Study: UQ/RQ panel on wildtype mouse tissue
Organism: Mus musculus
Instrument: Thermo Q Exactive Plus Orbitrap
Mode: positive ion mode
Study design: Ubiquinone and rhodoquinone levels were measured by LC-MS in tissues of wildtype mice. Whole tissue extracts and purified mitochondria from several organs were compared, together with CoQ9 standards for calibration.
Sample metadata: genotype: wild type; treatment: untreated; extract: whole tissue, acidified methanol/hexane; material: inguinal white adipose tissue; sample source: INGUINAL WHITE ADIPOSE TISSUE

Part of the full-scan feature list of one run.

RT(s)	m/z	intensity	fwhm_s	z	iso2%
548	657.5	1.6e4	1	-	-
548	656.5	1.0e4	2	-	-
548	638.6	1.7e4	1	-	-
549	773.6	1.6e4	2	-	-
549	743.5	9.9e3	4	-	-
549	757.6	1.5e4	1	-	-
549	829.6	1.1e4	1	-	-
549	692.5	9.8e3	2	-	-
549	804.6	9.3e3	1	-	-
549	780.6	9.1e3	3	-	-
549	610.6	2.4e4	2	-	-
549	843.7	1.8e4	4	1	-
549	877.7	1.6e4	2	-	-
549	717.5	1.2e4	2	-	-
549	771.6	1.2e4	2	-	-
549	700.5	1.2e4	4	-	-
549	798.6	1.1e4	14	-	-
549	629.5	1.8e4	3	-	-
549	659.5	1.3e4	1	-	-
549	960.7	1.1e4	10	-	-
550	773.6	2.1e4	3	-	-
550	657.5	1.6e4	1	-	-
550	646.8	1.3e4	2	-	-
550	662.7	1.2e4	2	-	-
550	610.7	1.8e4	1	-	-
550	771.6	1.4e4	2	-	-
550	817.6	1.2e4	3	-	-
550	714.7	9.4e3	3	-	-
550	857.7	3.3e4	2	-	-
550	657.5	2.1e4	1	-	-
550	877.7	1.6e4	1	-	-
550	757.6	1.5e4	1	-	-
550	730.6	1.3e4	4	-	-
550	611.5	1.2e4	3	-	-
550	614.8	1.1e4	2	-	-
550	850.7	1.0e4	2	-	-
550	698.7	8.8e3	1	-	-
550	626.6	8.8e3	2	-	-
550	643.4	8.8e3	8	-	-
550	668.6	2.3e4	1	-	-
550	628.5	2.3e4	7	-	-
550	644.5	2.3e4	2	-	-
550	743.5	1.1e4	2	-	-
551	601.5	1.7e4	2	-	-
551	815.6	1.3e4	9	-	-
551	873.7	1.2e4	4	-	-
551	769.6	1.2e4	2	-	-
551	715.5	1.0e4	3	1	-
551	943.7	3.1e4	6	-	-
551	759.6	2.3e4	9	-	-
551	961.7	1.9e4	5	-	-
551	829.6	1.5e4	2	-	-
551	900.7	1.4e4	20	-	-
551	964.7	1.3e4	28	-	-
551	779.6	1.1e4	12	-	-
551	627.5	1.0e4	7	-	-
551	646.7	1.0e4	1	-	-
551	741.5	9.4e3	10	1	-
551	862.8	9.1e3	2	-	-
551	665.5	3.1e4	29	-	-
551	757.6	1.8e4	2	-	-
551	659.5	1.4e4	2	-	-
551	817.6	1.4e4	2	1	-
551	801.6	3.1e4	44	-	-
551	696.7	2.3e4	4	1	27
551	657.5	1.6e4	1	-	-
551	851.7	1.2e4	3	1	-
551	600.5	1.7e4	1	-	-
551	733.5	1.4e4	4	1	-
551	771.6	1.3e4	1	-	-
552	697.6	9.5e3	1	-	-
552	610.6	2.3e4	2	-	-
552	773.6	2.0e4	1	-	-
552	700.6	9.9e3	1	-	-
552	794.6	8.7e3	3	-	-
552	719.5	1.2e4	2	-	-
552	878.7	1.1e4	3	-	-
552	641.4	3.7e4	3	-	-
552	829.6	1.4e4	1	-	-
552	888.7	1.3e4	2	-	-
552	717.5	1.1e4	5	1	-
552	611.6	1.1e4	1	-	-
552	857.7	3.2e4	3	-	-
552	613.6	2.9e4	5	-	-
552	632.6	2.1e4	34	-	-
552	629.5	2.0e4	3	-	-
552	840.7	2.0e4	9	-	-
552	877.7	1.9e4	7	-	-
552	657.5	1.9e4	1	-	-
552	646.8	1.8e4	1	-	-
552	948.7	1.6e4	24	-	-
552	774.6	1.5e4	5	-	-
552	862.6	1.3e4	4	-	-
552	659.5	1.3e4	2	-	-
552	771.6	1.3e4	1	-	-
552	714.7	1.0e4	3	-	-
552	698.8	9.2e3	3	-	-
552	696.6	2.1e4	2	-	-
552	956.7	1.0e4	3	-	-
553	601.5	1.1e4	1	-	-
553	611.6	8.8e3	1	-	-
553	743.5	9.2e3	3	-	-
553	668.6	2.6e4	2	-	-
553	610.6	2.1e4	1	-	-
553	646.7	1.0e4	2	-	-
553	652.5	9.9e3	7	-	-
553	703.5	9.0e3	5	-	-
553	612.6	4.7e4	1	1	-
553	697.6	1.1e4	3	-	-
554	657.5	1.7e4	1	-	-
554	843.7	1.6e4	1	-	-
554	757.6	1.5e4	2	-	-
554	829.6	1.6e4	1	-	-
554	661.5	1.4e4	2	-	-
554	684.4	9.2e3	3	-	-
554	668.6	2.9e4	2	-	-
554	773.6	1.7e4	1	-	-
554	639.6	9.8e3	4	-	-
554	750.5	1.7e4	54	-	-
554	675.5	1.7e4	21	-	-
554	659.5	1.4e4	1	-	-
554	656.5	1.1e4	2	-	-
554	873.7	1.0e4	3	-	-
554	610.7	2.1e4	1	-	-
554	690.5	1.0e4	1	-	-
554	875.7	9.2e3	3	-	-
554	601.5	1.0e4	1	-	-
554	878.7	9.1e3	2	-	-
555	843.7	1.9e4	2	-	-
555	770.6	1.4e4	3	-	-
555	857.7	2.7e4	2	-	-
555	757.6	1.7e4	2	-	-
555	904.7	1.5e4	7	-	-
555	817.6	1.2e4	1	-	-
555	960.7	1.0e4	7	-	-
555	956.7	1.0e4	2	-	-
555	972.7	8.7e3	3	-	-
555	610.6	2.3e4	2	-	-
555	731.5	1.7e4	9	-	-
555	888.7	1.7e4	4	-	-
555	767.5	1.6e4	14	-	-
555	700.5	9.1e3	2	-	-
555	628.5	2.3e4	2	-	-
555	725.5	1.2e4	5	-	-
555	697.6	8.8e3	2	-	-
555	610.6	2.3e4	1	-	-
555	730.6	1.4e4	4	-	-
556	943.7	2.1e4	1	-	-
556	829.6	1.7e4	1	-	-
556	659.5	1.4e4	1	-	-
556	815.6	1.4e4	1	-	-
556	874.8	1.3e4	1	-	-
556	900.8	9.8e3	2	-	-
556	714.7	9.5e3	2	-	-
556	841.7	3.7e4	88	-	-
556	773.6	2.6e4	1	-	-
556	628.5	2.3e4	1	-	-
556	657.5	1.9e4	1	-	-
556	795.6	1.5e4	1	-	-
556	771.6	1.3e4	3	-	-
556	817.6	1.3e4	2	-	-
556	646.8	1.3e4	3	-	-
556	794.6	1.0e4	5	-	-
556	970.7	9.7e3	3	-	-
556	743.5	9.8e3	2	-	-
556	843.7	1.3e4	1	-	-
556	659.5	1.2e4	1	-	-
556	697.6	9.1e3	1	-	-
557	641.4	3.6e4	4	-	-
557	857.7	2.7e4	3	-	-
557	657.5	1.6e4	1	-	-
557	888.7	1.5e4	3	-	-
557	689.5	1.1e4	5	-	-
557	848.6	1.0e4	3	-	-
557	656.5	1.0e4	1	-	-
557	610.6	2.1e4	2	1	-
557	601.5	1.7e4	3	-	-
557	638.6	1.5e4	1	-	-
557	628.5	2.0e4	2	-	-
557	604.6	2.2e4	1	-	-
557	657.5	1.6e4	1	-	-
557	843.7	1.5e4	2	1	-
557	661.5	1.5e4	10	-	-
557	757.6	1.4e4	3	-	-
557	833.6	1.2e4	3	1	-
557	829.6	1.2e4	1	-	-
557	817.6	1.1e4	2	-	-
557	614.8	9.2e3	2	-	-
557	743.5	1.1e4	1	-	-
557	977.7	9.6e3	5	-	-
557	656.5	8.8e3	1	-	-
557	771.6	1.0e4	2	-	-
558	903.7	1.8e4	2	-	-
558	766.6	1.7e4	1	-	-
558	874.8	1.3e4	6	-	-
558	646.8	1.2e4	2	-	-
558	662.7	1.1e4	3	1	-
558	973.7	9.8e3	5	-	-
558	696.7	1.9e4	1	1	-
558	659.5	1.4e4	2	-	-
558	638.6	1.4e4	1	-	-
558	611.5	1.0e4	4	-	-
558	668.6	2.5e4	3	-	-
558	772.6	1.1e4	9	-	-
558	774.6	1.4e4	2	-	-
559	610.6	2.4e4	3	-	-
559	943.7	2.3e4	1	-	-
559	601.5	1.5e4	2	-	-
559	829.6	1.1e4	1	-	-
559	646.8	1.0e4	1	-	-
559	656.5	1.0e4	2	-	-
559	877.7	1.6e4	4	1	-
559	771.6	1.2e4	2	-	-
559	817.6	1.1e4	1	-	-
559	873.7	8.9e3	4	-	-
559	697.6	1.2e4	1	-	-
559	730.6	1.2e4	4	-	-
559	843.7	1.6e4	3	-	-
559	744.6	1.3e4	2	-	-
559	804.6	1.1e4	9	-	-
559	854.7	9.5e3	2	-	-
560	915.7	4.8e4	3	-	-
560	696.7	2.2e4	3	-	-
560	757.6	1.7e4	2	-	-
560	888.7	1.7e4	1	-	-
560	638.6	1.5e4	1	-	-
560	817.6	1.3e4	0	-	-
560	829.6	1.3e4	2	-	-
560	852.7	1.0e4	3	-	-
560	873.7	1.0e4	5	-	-
560	686.4	2.6e4	26	1	-
560	668.6	2.5e4	2	-	-
560	644.5	2.4e4	16	-	-
560	788.9	1.8e4	76	-	-
560	900.8	1.4e4	3	-	-
560	970.7	9.5e3	6	-	-
560	798.6	9.2e3	2	-	-
560	714.7	9.0e3	1	-	-
560	601.6	1.0e4	2	1	-
560	698.7	1.0e4	1	-	-
560	875.7	9.3e3	2	-	-
560	619.4	1.9e4	36	-	-
560	605.4	1.9e4	3	-	-
560	628.5	2.2e4	5	-	-
560	773.6	2.0e4	4	1	-
560	944.7	1.9e4	24	-	-
560	601.5	1.4e4	1	-	-
560	646.8	1.2e4	2	-	-
560	614.8	1.1e4	3	-	-
560	763.6	9.8e3	9	-	-
560	611.5	9.7e3	3	-	-
560	790.6	9.4e3	17	-	-
560	975.7	9.1e3	3	-	-
560	840.7	2.1e4	21	-	-
560	853.6	1.6e4	3	-	-
560	697.6	1.6e4	2	-	-
560	888.7	1.5e4	1	-	-
560	844.7	1.3e4	7	-	-
560	817.5	1.3e4	2	-	-
560	851.7	1.2e4	8	-	-
560	637.4	1.1e4	1	-	-
560	765.5	9.5e3	2	-	-
560	958.7	9.3e3	9	-	-
560	699.5	8.9e3	2	-	-
561	620.4	4.6e4	13	-	-
561	807.6	1.0e4	3	-	-
561	657.5	1.5e4	2	-	-
561	714.5	1.0e4	17	-	-
561	743.5	9.7e3	6	-	-
561	611.6	9.3e3	2	-	-
561	943.7	2.9e4	3	-	-
561	629.5	1.9e4	3	-	-
561	783.6	1.6e4	31	-	-
561	757.6	1.6e4	1	-	-
561	659.5	1.4e4	1	-	-
561	771.6	1.3e4	3	-	-
561	729.5	1.1e4	5	-	-
561	805.6	9.9e3	8	-	-
561	973.7	9.6e3	3	-	-
561	756.6	8.9e3	2	-	-
561	625.4	3.9e4	20	1	-
561	857.7	2.9e4	4	-	-
561	613.6	2.9e4	2	-	-
561	621.4	2.8e4	18	-	-
561	601.5	1.6e4	1	-	-
561	829.6	1.4e4	2	-	-
561	818.6	1.2e4	2	-	-
561	639.6	9.3e3	2	-	-
562	704.5	1.2e4	20	-	-
562	697.6	1.0e4	3	-	-
562	668.6	2.7e4	1	-	-
562	656.5	9.2e3	3	-	-
562	857.7	2.6e4	1	-	-
562	688.5	1.9e4	34	-	-
562	943.7	1.8e4	1	-	-
562	613.6	1.8e4	1	-	-
562	638.6	2.1e4	5	-	-
562	877.7	1.7e4	3	-	-
562	878.7	1.6e4	15	-	-
562	757.6	1.5e4	2	-	-
562	903.7	1.5e4	2	-	-
562	843.7	1.4e4	2	-	-
562	659.5	1.3e4	2	-	-
562	848.6	1.0e4	4	-	-
562	662.7	9.4e3	1	-	-
562	614.7	3.7e4	0	-	-
562	730.6	1.5e4	4	-	-
562	601.5	1.4e4	2	1	-
562	774.6	1.4e4	2	-	-
562	900.7	1.3e4	11	-	-
562	780.6	9.6e3	5	-	-
563	611.6	1.1e4	4	-	-
563	699.4	1.0e4	6	-	-
563	960.7	9.1e3	10	-	-
563	698.8	8.8e3	2	-	-
563	668.6	2.6e4	1	-	-
563	696.7	1.9e4	2	-	-
563	646.8	1.2e4	3	-	-
563	784.6	1.1e4	8	-	-
563	700.6	9.8e3	5	-	-
563	689.5	9.5e3	2	-	-
563	798.6	9.9e3	12	-	-
563	843.7	1.6e4	1	-	-
563	817.6	1.3e4	2	-	-
563	697.6	1.0e4	3	-	-
563	662.7	1.0e4	1	-	-
563	854.7	9.4e3	2	-	-
563	824.6	8.9e3	4	-	-
563	975.7	8.9e3	8	-	-
563	771.5	8.8e3	3	-	-
564	641.4	3.1e4	4	-	-
564	857.7	3.0e4	2	-	-
564	757.6	1.7e4	1	-	-
564	657.5	1.5e4	2	-	-
564	829.6	1.5e4	3	-	-
564	661.5	1.2e4	5	-	-
564	703.5	1.2e4	7	-	-
564	724.5	8.9e3	8	-	-
564	628.5	2.4e4	2	-	-
564	696.6	1.7e4	1	-	-
564	661.5	1.3e4	4	-	-
564	610.6	2.4e4	2	1	-
564	862.6	9.4e3	17	-	-
564	743.5	8.9e3	2	-	-
564	668.6	2.7e4	2	-	-
564	943.7	2.7e4	2	-	-
564	773.6	2.0e4	3	-	-
564	657.5	1.8e4	1	-	-
564	696.6	1.7e4	1	-	-
564	757.6	1.5e4	1	-	-
564	873.7	1.0e4	2	-	-
564	852.7	1.0e4	2	-	-
564	782.6	9.1e3	5	-	-
564	717.5	8.9e3	2	1	-
565	689.5	1.2e4	4	-	-
565	601.5	2.1e4	2	-	-
565	629.5	2.0e4	4	-	-
565	659.5	1.5e4	2	-	-
565	797.6	1.4e4	2	1	-
565	730.6	1.4e4	3	-	-
565	877.7	1.6e4	3	-	-
565	843.7	1.5e4	2	-	-
565	771.6	1.3e4	2	-	-
565	646.8	1.1e4	1	-	-
565	696.6	1.9e4	1	-	-
565	817.6	1.1e4	1	-	-
566	668.6	2.8e4	4	-	-
566	773.6	2.2e4	5	-	-
566	877.7	1.8e4	2	-	-
566	653.5	1.2e4	2	-	-
566	606.4	1.1e4	1	-	-
566	966.7	1.1e4	9	-	-
566	696.6	1.9e4	1	-	-
566	904.7	9.2e3	1	-	-
566	730.6	1.3e4	4	-	-
566	824.6	9.9e3	3	-	-
566	610.6	2.2e4	2	1	-
566	638.6	1.8e4	2	1	-
566	769.6	1.3e4	2	-	-
566	771.6	1.1e4	2	-	-
566	646.7	8.8e3	1	-	-
566	817.6	1.3e4	1	-	-
566	795.6	1.1e4	2	-	-
566	852.7	1.0e4	2	-	-
567	829.6	1.2e4	1	-	-
567	857.7	2.6e4	1	-	-
567	657.5	1.6e4	1	-	-
567	659.5	1.3e4	2	-	-
567	844.7	1.1e4	5	-	-
567	743.5	9.6e3	1	-	-
567	818.6	8.8e3	1	-	-
567	628.5	2.3e4	3	-	-
567	686.5	2.0e4	2	-	-
567	689.5	1.2e4	5	-	-
567	696.7	2.1e4	1	-	-
567	903.8	1.6e4	1	-	-
567	888.7	1.5e4	17	-	-
567	771.6	1.2e4	2	-	-
567	610.6	2.5e4	3	-	-
567	943.7	2.5e4	2	-	-
